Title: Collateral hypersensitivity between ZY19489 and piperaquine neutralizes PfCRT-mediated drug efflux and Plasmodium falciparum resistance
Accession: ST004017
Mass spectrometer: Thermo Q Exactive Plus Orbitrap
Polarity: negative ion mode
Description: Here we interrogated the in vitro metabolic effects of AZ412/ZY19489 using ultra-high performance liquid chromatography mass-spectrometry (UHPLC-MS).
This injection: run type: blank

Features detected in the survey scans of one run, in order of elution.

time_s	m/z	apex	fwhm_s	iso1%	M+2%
878	217.035	9.6e4	16	-	-
878	244.119	8.4e4	7	-	-
878	263.035	7.6e4	13	-	-
878	188.098	6.8e4	6	-	-
878	258.101	6.7e4	5	-	-
879	175.061	1.3e5	10	-	-
879	140.035	6.2e4	5	-	-
879	415.355	3.4e5	12	-	-
881	416.358	8.7e4	11	-	-
882	199.061	2.7e5	8	10	-
882	287.077	1.3e5	4	-	-
884	143.032	1.2e5	7	-	-
884	394.885	5.7e4	34	-	-
885	259.166	7.7e4	13	-	-
885	142.020	6.1e4	66	-	-
886	217.003	3.2e5	75	7	-
886	196.976	2.3e5	6	-	-
887	272.114	3.8e5	6	12	-
887	228.124	3.3e5	8	13	-
887	158.082	1.8e5	14	-	-
887	182.989	1.5e5	27	-	-
887	217.018	5.7e4	5	-	-
888	113.061	6.9e4	10	-	-
888	157.051	2.8e5	7	9	-
888	167.108	8.6e4	7	-	-
889	196.062	8.6e4	7	-	-
891	200.093	7.0e4	18	-	-
891	169.048	7.1e4	72	-	-
891	284.114	6.2e4	8	-	-
893	174.077	5.8e4	13	-	-
893	233.159	9.3e4	18	-	-
893	174.953	8.9e4	5	-	-
894	355.261	2.6e5	10	22	-
894	205.072	2.1e5	7	-	-
894	313.130	2.0e5	7	16	-
895	226.109	7.7e4	22	-	-
896	323.131	1.0e5	7	-	-
896	300.182	9.3e4	20	-	-
896	495.081	9.1e4	7	-	-
896	373.151	8.0e4	6	-	-
896	333.111	2.9e5	5	16	34
896	481.085	1.5e5	5	21	-
896	385.187	1.1e5	6	25	-
896	123.624	8.9e4	5	-	-
897	217.072	3.9e5	3	-	-
898	244.155	1.7e5	19	15	-
898	302.161	1.3e5	38	17	-
898	304.177	1.2e5	25	-	-
898	155.011	5.7e4	35	-	-
899	217.072	5.3e5	5	10	-
900	270.135	2.1e5	15	15	-
900	238.038	1.4e5	31	-	-
901	243.171	9.9e4	38	-	-
901	219.030	9.7e4	31	-	-
901	114.092	6.2e4	21	-	-
902	220.027	2.1e5	32	-	-
902	221.023	1.6e5	33	15	22
902	263.035	1.2e5	30	-	-
902	218.031	2.5e5	32	-	-
902	219.028	2.0e5	32	-	-
902	261.042	1.1e5	27	-	-
903	196.026	1.8e5	32	-	-
903	210.077	9.4e4	7	-	-
903	196.098	8.1e4	39	-	-
903	159.030	6.3e4	9	-	-
904	151.020	2.0e5	35	-	-
904	262.038	1.9e5	29	-	-
904	219.087	1.9e5	60	12	-
904	184.098	1.2e5	70	-	-
904	239.034	1.1e5	30	-	-
904	237.041	6.8e4	28	-	-
904	171.066	3.1e5	8	8	-
904	217.035	1.4e5	29	-	-
904	132.013	7.8e4	30	-	-
904	160.935	7.5e4	46	-	-
904	130.017	7.0e4	32	-	-
905	169.087	4.9e5	9	11	-
905	289.166	3.6e5	25	16	-
905	195.027	2.2e5	29	-	-
905	194.030	2.1e5	29	-	-
905	150.024	1.6e5	35	-	-
905	151.023	1.2e5	36	-	-
905	275.150	9.1e4	51	-	-
905	178.018	9.0e4	25	-	-
905	214.072	8.5e4	8	-	-
905	193.034	8.3e4	25	-	-
905	176.020	6.9e4	29	-	-
905	195.030	6.5e4	32	-	-
905	153.016	4.5e5	33	-	-
905	152.019	3.3e5	33	-	-
905	197.023	1.8e5	32	-	-
905	481.084	1.5e5	6	-	-
905	179.015	1.3e5	25	-	-
905	323.131	1.3e5	7	-	-
905	133.009	1.0e5	32	-	-
905	131.014	1.0e5	36	-	-
905	177.016	6.8e4	28	-	-
905	439.159	6.3e4	7	-	-
905	337.147	5.9e4	5	-	-
906	385.187	1.5e5	6	25	-
